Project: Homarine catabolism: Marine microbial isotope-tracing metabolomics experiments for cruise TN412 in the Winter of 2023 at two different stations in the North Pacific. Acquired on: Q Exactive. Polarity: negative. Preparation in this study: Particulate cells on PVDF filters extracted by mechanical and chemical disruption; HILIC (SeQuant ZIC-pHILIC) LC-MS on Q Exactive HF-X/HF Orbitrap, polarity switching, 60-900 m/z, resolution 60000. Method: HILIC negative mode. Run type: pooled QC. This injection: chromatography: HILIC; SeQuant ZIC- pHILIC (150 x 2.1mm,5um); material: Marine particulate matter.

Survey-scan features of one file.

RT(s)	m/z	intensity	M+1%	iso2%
554	253.093	1.5e5	-	-
554	137.940	5.5e4	-	-
555	163.896	1.0e5	-	-
556	165.894	1.2e5	-	-
557	74.993	4.2e5	-	-
557	156.942	1.5e5	-	-
557	176.082	6.9e4	-	-
557	191.057	6.7e4	-	-
557	184.967	6.6e4	-	-
557	84.044	5.9e4	-	-
558	226.873	1.2e5	-	-
558	145.983	6.0e4	-	-
558	184.007	4.7e4	-	-
559	308.676	1.6e5	-	-
559	224.875	9.8e4	-	-
559	305.680	9.2e4	-	-
560	61.001	3.5e5	-	-
560	215.010	7.8e4	-	-
560	61.005	6.4e4	-	-
560	256.236	5.0e4	-	-
561	66.009	3.0e5	-	-
561	74.024	1.7e5	-	-
561	151.025	1.5e5	-	-
561	303.681	1.2e5	-	-
561	301.684	9.5e4	-	-
561	63.999	7.6e4	-	-
562	120.908	8.4e4	-	-
562	290.848	6.0e4	-	-
562	122.071	4.4e4	-	-
563	254.882	3.0e5	-	-
563	284.733	1.7e5	-	-
563	158.844	1.1e5	-	-
564	252.884	2.7e5	-	-
564	492.546	9.0e4	-	-
564	78.905	6.5e4	-	-
565	304.681	4.0e5	-	-
565	296.687	3.3e5	-	-
565	375.605	2.1e5	-	-
565	300.685	1.5e5	-	-
565	298.686	1.5e5	-	-
565	214.080	1.4e5	-	-
565	152.995	1.1e5	-	-
565	61.027	9.7e4	-	-
565	78.931	8.2e4	-	-
565	80.902	6.8e4	-	-
565	226.899	5.6e4	-	-
565	146.024	5.2e4	-	-
566	118.910	1.1e5	-	-
566	222.765	9.3e4	-	-
566	390.638	8.8e4	-	-
566	282.735	6.6e4	-	-
566	123.964	5.9e4	-	-
566	61.017	4.4e5	-	-
566	180.841	3.0e5	-	-
566	260.741	2.6e5	-	-
566	178.843	2.6e5	-	-
566	91.021	2.5e5	-	-
566	160.842	1.8e5	-	-
566	286.731	1.4e5	-	-
566	265.922	1.4e5	-	-
566	388.640	1.1e5	-	-
566	386.641	8.9e4	-	-
566	490.548	8.9e4	-	-
566	164.082	6.3e4	-	-
567	156.997	9.2e4	-	-
568	184.062	8.0e4	-	-
568	94.913	7.1e4	-	-
568	79.029	5.6e4	-	-
569	171.067	3.9e5	-	-
569	80.902	9.4e4	-	-
569	267.920	9.3e4	-	-
569	94.029	7.8e4	-	-
569	78.905	7.3e4	-	-
570	87.044	3.5e5	-	-
570	306.678	3.1e5	-	-
570	294.689	2.8e5	-	-
570	61.115	1.8e5	-	-
570	373.607	1.7e5	-	-
570	377.603	1.5e5	-	-
570	292.691	1.2e5	-	-
570	133.040	1.2e5	-	-
570	119.024	9.7e4	-	-
570	185.083	8.6e4	-	-
570	203.093	6.0e4	-	-
570	178.061	4.8e4	-	-
571	389.669	1.3e5	-	-
571	391.667	1.2e5	-	-
571	61.998	1.2e5	-	-
571	162.840	1.1e5	-	-
571	224.763	7.1e4	-	-
571	222.817	7.1e4	-	-
571	263.924	6.7e4	-	-
571	61.037	6.5e4	-	-
571	290.788	4.2e4	-	-
572	90.009	3.3e5	-	-
572	116.024	1.4e5	-	-
572	173.046	1.3e5	-	-
572	200.094	1.3e5	-	-
572	115.029	7.8e4	-	-
573	302.683	3.2e5	-	-
574	143.107	1.2e5	-	-
574	146.035	1.0e5	-	-
574	148.112	4.8e4	-	-
575	80.903	5.5e4	-	-
576	107.049	4.2e4	-	-
577	97.040	2.4e5	-	-
577	149.046	2.2e5	-	-
577	99.019	1.8e5	-	-
577	125.035	1.8e5	-	-
577	137.035	1.6e5	-	-
577	76.987	1.6e5	-	-
577	104.024	9.0e4	-	-
577	113.035	8.8e4	-	-
577	84.044	8.2e4	-	-
577	84.019	8.2e4	-	-
577	138.030	7.9e4	-	-
577	164.046	7.3e4	-	-
577	93.045	5.2e4	-	-
577	115.050	5.1e4	-	-
577	72.992	5.0e4	-	-
577	84.027	4.9e4	-	-
578	165.894	1.0e5	-	-
578	61.036	7.5e4	-	-
578	290.848	4.9e4	-	-
579	163.896	9.3e4	-	-
579	206.046	5.7e4	-	-
579	95.975	4.7e4	-	-
580	256.236	5.2e4	-	-
580	412.148	5.1e4	-	-
581	115.075	1.9e5	-	-
582	228.089	6.0e4	-	-
582	158.072	4.8e4	-	-
582	204.089	4.5e4	-	-
584	163.062	4.5e5	-	-
584	123.055	4.4e5	-	-
584	66.009	4.1e5	-	-
584	118.040	4.1e5	-	-
584	157.051	4.0e5	-	-
584	122.035	4.0e5	-	-
584	150.066	3.9e5	-	-
584	147.067	3.9e5	-	-
584	95.024	3.5e5	-	-
584	110.035	3.5e5	-	-
584	159.067	3.0e5	-	-
584	175.062	2.9e5	-	-
584	108.019	2.2e5	-	-
584	98.024	1.9e5	-	-
584	69.008	1.7e5	-	-
584	161.046	1.6e5	-	-
584	160.051	1.2e5	-	-
584	108.039	1.2e5	-	-
584	152.046	1.1e5	-	-
584	184.062	1.1e5	-	-
584	216.089	1.1e5	-	-
584	160.062	1.1e5	-	-
584	162.078	1.0e5	-	-
584	140.046	1.0e5	-	-
584	165.077	9.9e4	-	-
584	225.089	9.7e4	-	-
584	174.078	9.5e4	-	-
584	191.057	9.3e4	-	-
584	113.035	9.0e4	-	-
584	76.003	8.9e4	-	-
584	139.050	8.4e4	-	-
584	158.046	8.1e4	-	-
584	188.057	8.0e4	-	-
584	96.008	7.2e4	-	-
584	176.082	7.0e4	-	-
584	96.911	6.9e4	-	-
584	179.057	6.9e4	-	-
584	137.046	6.7e4	-	-
584	191.093	6.6e4	-	-
584	193.073	6.2e4	-	-
584	178.062	5.8e4	-	-
584	94.040	5.3e4	-	-
584	205.073	4.8e4	-	-
584	203.093	4.8e4	-	-
584	95.060	4.6e4	-	-
584	199.062	4.5e4	-	-
585	107.043	3.8e5	-	-
585	114.055	1.5e5	-	-
585	135.055	1.2e5	-	-
585	61.036	8.0e4	-	-
585	110.043	6.7e4	-	-
585	151.062	6.4e4	-	-
585	142.040	5.7e4	-	-
585	242.104	4.4e4	-	-
586	212.876	4.1e4	-	-
588	210.059	1.1e5	-	-
588	282.084	8.9e4	-	-
588	440.861	7.2e4	-	-
588	201.078	5.8e4	-	-
588	93.018	5.5e4	-	-
588	68.024	4.7e4	-	-
590	61.002	1.4e5	-	-
590	116.927	1.0e5	-	-
590	177.040	6.6e4	-	-
590	352.895	5.2e4	-	-
590	283.638	4.8e4	-	-
591	400.868	1.9e5	-	-
592	188.939	2.5e5	-	-
592	61.027	6.4e4	-	-
593	228.932	4.1e5	-	-
593	294.904	2.4e5	-	-
593	334.896	1.9e5	-	-
593	180.958	1.8e5	-	-
593	246.930	1.5e5	-	-
593	172.957	8.6e4	-	-
593	336.889	6.4e4	-	-
593	418.866	5.5e4	-	-
593	262.907	5.2e4	-	-
593	268.925	4.9e4	-	-
593	312.902	9.1e4	-	-
593	506.833	5.2e4	-	-
593	112.984	4.3e4	-	-
593	127.050	4.3e4	-	-
594	121.028	9.2e4	-	-
594	222.915	7.8e4	-	-
594	212.017	4.6e4	-	-
595	135.970	5.0e4	-	-
595	356.885	4.6e4	-	-
596	90.970	4.5e5	-	-
596	74.993	4.4e5	-	-
596	140.965	1.5e5	-	-
596	75.993	8.5e4	-	-
596	77.968	4.8e4	-	-
598	212.132	4.5e4	-	-
599	61.017	4.2e5	-	-
599	61.017	3.1e5	-	-
599	414.163	1.7e5	-	-
599	211.912	7.6e4	-	-
600	76.990	8.4e4	-	-
600	246.898	6.8e4	-	-
600	212.236	5.5e4	-	-
600	286.890	5.2e4	-	-
600	352.862	4.7e4	-	-
600	157.011	4.1e4	-	-
601	61.036	5.6e4	-	-
601	61.027	4.5e4	-	-
601	103.998	4.1e4	-	-
602	92.927	4.1e5	-	-
602	119.024	1.0e5	-	-
602	180.925	8.7e4	-	-
602	162.078	5.1e4	-	-
602	133.059	4.9e4	-	-
602	164.046	4.4e4	-	-
603	195.810	2.6e5	-	-
603	199.805	2.0e5	-	-
603	214.783	7.6e4	-	-
603	238.885	4.9e4	-	-
603	198.892	4.6e4	-	-
604	197.807	4.0e5	-	-
604	61.002	6.9e4	-	-
604	80.964	3.4e5	-	-
604	152.995	2.0e5	-	-
604	216.780	6.8e4	-	-
604	140.933	4.9e4	-	-
606	141.066	6.2e4	-	-
607	253.093	2.6e5	14	-
607	87.044	2.0e5	-	-
607	169.833	5.4e4	-	-
607	183.067	4.7e4	-	-
608	291.067	9.5e4	-	-
608	71.013	5.2e4	-	-
608	333.019	4.4e4	-	-
609	119.946	8.3e4	-	-
609	335.017	4.8e4	-	-
609	132.920	4.3e4	-	-
610	118.951	4.2e4	-	-
611	134.894	3.9e5	-	-
611	170.833	3.0e5	-	-
611	289.070	2.7e5	-	-
611	172.830	1.6e5	-	-
611	135.894	5.4e4	-	-
611	167.836	4.2e4	-	-
612	61.017	3.3e5	-	-
612	180.066	6.5e4	-	-
614	98.966	3.8e5	-	-
614	182.929	1.4e5	17	54
615	199.805	3.6e5	-	-
615	164.835	3.0e5	-	-
615	135.067	6.3e4	-	-
616	215.033	2.3e5	-	-
616	168.835	1.8e5	-	-
616	217.030	8.2e4	-	-
616	174.828	7.0e4	-	-
616	76.969	3.2e5	-	-
616	159.905	2.1e5	-	-
616	187.097	2.1e5	-	-
616	136.891	1.3e5	-	-
616	212.960	1.3e5	-	-
616	158.908	1.1e5	-	-
616	209.934	4.6e4	-	-
617	132.867	8.7e4	-	-
617	140.872	6.5e4	-	-
617	332.916	6.0e4	-	-
617	150.055	5.0e4	-	-
618	96.921	2.8e5	-	-
618	248.925	1.0e5	-	-
618	286.912	1.0e5	-	-
618	250.922	9.1e4	-	-
618	232.925	7.2e4	-	-
618	164.839	5.9e4	-	-
619	208.934	4.2e5	-	-
619	245.086	1.0e5	-	-
619	79.956	6.4e4	-	-
619	130.956	5.1e4	-	-
619	176.836	4.4e4	-	-
619	386.716	4.4e4	-	-
620	212.948	3.1e5	10	49
620	210.931	2.0e5	-	-
620	328.757	6.7e4	-	-
620	502.633	4.4e4	-	-
621	174.839	6.8e4	-	-
621	162.842	5.0e4	-	-
621	314.906	4.5e4	-	-
622	138.874	2.0e5	-	-
622	330.919	1.2e5	-	-
622	326.760	7.8e4	-	-
622	272.795	5.9e4	-	-
622	324.763	4.8e4	-	-
622	165.019	4.2e4	-	-
623	152.883	1.8e5	-	-
623	76.958	1.3e5	-	-
624	74.961	2.9e5	-	-
624	150.886	1.8e5	-	-
624	270.798	1.6e5	-	-
624	266.804	1.4e5	-	-
624	216.089	8.5e4	-	-
624	212.839	6.7e4	-	-
624	61.027	6.0e4	-	-
624	174.067	4.8e4	-	-
624	288.909	4.7e4	-	-
624	108.039	4.6e4	-	-
625	268.801	2.5e5	-	-
625	136.877	1.7e5	-	-
625	312.909	8.1e4	-	-
625	258.921	7.6e4	-	-
627	170.996	5.6e4	-	-
629	80.916	4.5e5	-	-
629	177.040	3.7e5	-	-
629	177.078	1.1e5	-	-
629	210.842	1.0e5	-	-
629	143.045	9.7e4	-	-
629	179.057	5.1e4	-	-
629	203.093	4.5e4	-	-
629	61.036	4.5e4	-	-
629	96.921	4.7e5	-	-
629	197.808	4.3e5	-	-
629	195.810	3.0e5	-	-
629	199.805	1.9e5	-	-
629	87.008	1.5e5	-	-
629	201.802	5.8e4	-	-
630	154.880	6.4e4	-	-
631	208.845	8.6e4	-	-
631	134.864	5.5e4	-	-
632	105.018	5.6e4	-	-
632	384.719	4.5e4	-	-
633	61.001	2.0e5	-	-
633	155.011	4.4e4	-	-
634	127.050	6.1e4	-	-
634	264.781	4.2e4	-	-
635	61.001	1.7e5	-	-
635	199.037	1.0e5	-	-
635	101.060	7.5e4	-	-
635	262.784	5.1e4	-	-
636	270.112	4.7e4	-	-
637	87.044	1.2e5	-	-
638	92.959	1.3e5	-	-
640	133.040	8.4e4	-	-
640	195.044	4.9e4	-	-
640	200.058	4.1e4	-	-
640	110.043	4.1e4	-	-
640	164.038	5.9e4	-	-
644	197.808	4.0e5	-	-
644	146.071	9.7e4	-	-
644	230.105	4.5e4	-	-
644	155.035	4.3e4	-	-
646	198.954	5.0e4	-	-
647	253.093	2.9e5	13	-
647	246.057	2.2e5	-	-
647	196.064	7.7e4	-	-
648	197.808	3.4e5	-	-
649	108.019	1.7e5	-	-
649	161.082	8.7e4	-	-
650	290.073	2.1e5	-	-
650	61.001	1.6e5	-	-
650	115.029	5.4e4	-	-
650	119.060	4.5e4	-	-
651	76.987	1.1e5	-	-
651	202.073	7.7e4	-	-
651	94.004	5.8e4	-	-
651	327.120	5.4e4	-	-
651	79.029	4.4e4	-	-
652	66.009	2.5e5	-	-
652	172.028	9.7e4	-	-
652	181.071	7.6e4	-	-
653	61.017	1.6e5	-	-
654	217.048	3.4e5	-	-
654	219.045	1.3e5	-	-
